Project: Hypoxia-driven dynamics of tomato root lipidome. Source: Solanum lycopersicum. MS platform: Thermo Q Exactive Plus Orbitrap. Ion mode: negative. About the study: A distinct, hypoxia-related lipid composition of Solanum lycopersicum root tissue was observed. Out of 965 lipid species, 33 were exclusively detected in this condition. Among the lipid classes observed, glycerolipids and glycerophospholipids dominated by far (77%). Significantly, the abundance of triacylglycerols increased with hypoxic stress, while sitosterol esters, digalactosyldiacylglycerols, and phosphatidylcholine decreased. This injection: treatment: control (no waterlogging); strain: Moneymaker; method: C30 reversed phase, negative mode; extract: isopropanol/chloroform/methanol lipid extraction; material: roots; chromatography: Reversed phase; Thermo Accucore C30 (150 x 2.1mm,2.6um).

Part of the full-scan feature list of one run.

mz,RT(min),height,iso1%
112.9461,17.28,1.2e5,-
115.9152,17.28,6.3e4,-
113.0231,17.29,1.8e5,-
206.8827,17.29,6.6e4,-
213.9180,17.29,6.3e4,-
112.9802,17.33,1.4e5,-
828.5765,17.35,2.9e5,56
842.5872,17.35,1.0e5,43
113.0234,17.36,1.9e5,-
744.5553,17.37,1.8e5,48
112.9800,17.37,1.7e5,-
158.9898,17.38,1.1e5,-
100.9245,17.42,1.9e5,-
858.6231,17.44,4.8e5,55
112.9449,17.44,1.7e5,-
112.9800,17.45,1.6e5,-
146.9223,17.46,9.4e4,-
248.9603,17.47,2.3e5,7
113.0223,17.47,1.7e5,-
112.9801,17.51,1.6e5,-
112.9895,17.51,8.3e4,-
100.9245,17.55,2.2e5,-
112.9457,17.55,1.7e5,-
113.0241,17.55,1.0e5,-
844.6521,17.56,1.3e5,48
112.9802,17.58,1.7e5,-
112.9809,17.58,1.5e5,-
846.6229,17.58,6.3e4,54
117.9177,17.60,2.2e5,-
115.8793,17.62,7.4e4,-
117.9177,17.63,3.0e5,-
100.9245,17.63,2.8e5,-
609.5577,17.63,1.3e5,41
723.5354,17.63,7.0e4,42
190.9274,17.63,5.8e4,-
115.9149,17.63,5.7e4,-
677.5448,17.64,6.7e4,41
113.0226,17.66,1.9e5,-
115.9591,17.66,5.8e4,-
100.9447,17.66,5.7e4,-
142.9278,17.67,4.3e5,-
133.9223,17.67,3.3e5,-
765.5287,17.67,1.2e5,47
158.9897,17.67,9.3e4,-
160.8915,17.67,6.0e4,-
874.6627,17.68,2.4e5,53
256.9062,17.71,6.0e4,-
112.9457,17.72,1.7e5,-
783.5742,17.74,1.1e5,-
148.9177,17.74,7.2e4,-
134.8934,17.76,4.7e5,-
782.5708,17.76,2.3e5,-
112.9799,17.76,1.8e5,-
271.0160,17.77,1.1e5,-
117.9177,17.79,2.0e5,-
146.9223,17.81,9.6e4,-
112.9801,17.82,1.8e5,-
946.6907,17.82,5.8e4,54
100.9245,17.83,2.7e5,-
136.8904,17.83,1.5e5,-
112.9462,17.84,1.5e5,-
115.9236,17.84,6.3e4,-
115.8786,17.84,6.0e4,-
117.9177,17.86,2.5e5,-
796.5868,17.86,6.3e4,62
842.6363,17.90,3.3e5,50
133.9223,17.90,3.3e5,-
910.6238,17.90,7.6e4,53
113.0226,17.94,1.8e5,-
112.9805,17.94,1.5e5,-
100.9245,17.98,2.5e5,-
158.9897,17.99,1.1e5,-
197.9624,18.00,7.3e4,-
100.9245,18.03,2.5e5,-
112.9450,18.03,1.7e5,-
736.5712,18.04,1.8e5,44
782.5609,18.04,9.6e4,-
171.9460,18.04,6.0e4,-
113.0225,18.06,1.9e5,-
112.9802,18.06,1.8e5,-
668.5836,18.07,1.3e5,42
100.9245,18.09,2.7e5,-
118.9241,18.10,5.1e5,-
133.9223,18.11,3.6e5,-
113.0228,18.11,1.8e5,-
144.9283,18.11,6.3e4,-
100.9245,18.14,2.9e5,-
224.8798,18.15,1.4e5,-
117.9177,18.15,2.7e5,-
112.9800,18.15,1.5e5,-
134.9206,18.17,1.0e5,-
115.9592,18.17,6.3e4,-
113.9248,18.18,4.8e5,-
133.9223,18.18,3.8e5,-
874.6629,18.18,1.2e5,-
115.9149,18.18,6.4e4,-
163.9208,18.18,5.7e4,-
114.9327,18.19,2.8e5,-
221.8783,18.19,1.4e5,-
119.9230,18.20,8.4e4,-
872.6373,18.21,6.0e4,-
113.9875,18.23,4.8e5,-
142.9278,18.23,4.7e5,-
101.9400,18.23,1.5e5,-
112.9809,18.23,1.2e5,-
875.6663,18.23,7.2e4,42
868.6073,18.23,6.5e4,50
854.5917,18.24,2.2e5,49
160.9344,18.24,7.6e4,-
115.9236,18.27,6.3e4,-
102.9311,18.28,5.8e4,-
115.9149,18.31,5.9e4,-
813.5746,18.32,1.3e5,40
160.8916,18.32,7.6e4,-
206.8827,18.32,6.2e4,-
100.9245,18.33,2.9e5,-
766.5816,18.35,4.9e5,56
884.6390,18.35,2.1e5,52
698.5943,18.35,4.3e5,47
812.5717,18.36,2.4e5,-
112.9801,18.37,1.7e5,-
112.9453,18.37,1.6e5,-
115.8791,18.37,6.4e4,-
113.0236,18.39,1.8e5,-
130.9277,18.39,1.6e5,-
100.9245,18.40,2.8e5,-
112.9802,18.44,1.8e5,-
114.9327,18.45,2.8e5,-
113.0228,18.45,2.1e5,-
112.9809,18.45,1.7e5,-
112.9874,18.48,1.8e5,-
112.9462,18.48,1.6e5,-
142.9278,18.49,3.9e5,-
117.9177,18.49,2.6e5,-
112.9882,18.49,1.8e5,-
159.8928,18.49,7.6e4,-
100.9245,18.50,2.6e5,-
146.9223,18.50,8.1e4,-
113.0230,18.52,2.0e5,-
112.9454,18.55,1.8e5,-
115.9152,18.55,5.7e4,-
117.9177,18.56,2.5e5,-
873.6424,18.58,1.5e5,35
100.9245,18.59,2.5e5,-
872.6389,18.61,2.4e5,-
113.0227,18.61,2.0e5,-
856.6520,18.63,7.1e4,69
138.0184,18.64,1.3e5,8
112.9802,18.64,1.8e5,-
128.0340,18.68,6.0e4,-
100.9245,18.69,3.1e5,-
117.9177,18.69,2.7e5,-
100.9447,18.69,6.0e4,-
133.9223,18.70,3.3e5,-
142.9278,18.75,4.3e5,3
113.0230,18.75,2.1e5,-
158.9680,18.75,6.2e4,-
144.9792,18.75,5.9e4,-
227.9815,18.75,5.7e4,-
100.9245,18.77,2.7e5,-
998.7216,18.77,6.5e4,84
115.9597,18.77,6.1e4,-
784.5864,18.78,2.1e5,57
159.9819,18.79,5.8e4,-
146.9223,18.82,9.4e4,-
112.9895,18.82,7.7e4,-
294.9503,18.84,6.1e4,-
113.0234,18.84,1.9e5,-
112.9459,18.85,1.8e5,-
101.9400,18.85,1.2e5,-
115.8795,18.85,6.0e4,-
197.9624,18.88,7.6e4,-
112.9805,18.88,1.6e5,-
115.9148,18.91,6.1e4,-
112.9801,18.92,1.8e5,-
213.9101,18.92,1.6e5,-
117.9177,18.93,2.7e5,-
102.9305,18.93,7.7e4,-
228.9054,18.93,9.9e4,-
113.0227,18.94,1.9e5,-
148.9177,18.94,7.3e4,-
187.9258,18.94,7.2e4,-
144.9282,18.94,5.7e4,-
112.9448,18.95,1.5e5,-
130.9277,18.98,1.6e5,-
115.9150,18.99,6.0e4,-
133.9223,19.00,3.7e5,-
115.9604,19.00,6.1e4,-
142.9278,19.01,4.7e5,-
100.9245,19.01,3.1e5,-
114.9327,19.01,2.8e5,-
156.8938,19.01,8.3e4,-
112.9459,19.03,1.6e5,-
158.9897,19.03,1.0e5,-
100.9447,19.03,7.1e4,-
115.8795,19.03,5.9e4,-
222.8777,19.04,3.3e5,-
117.9177,19.04,3.0e5,-
160.9173,19.04,1.8e5,-
112.9801,19.04,1.6e5,-
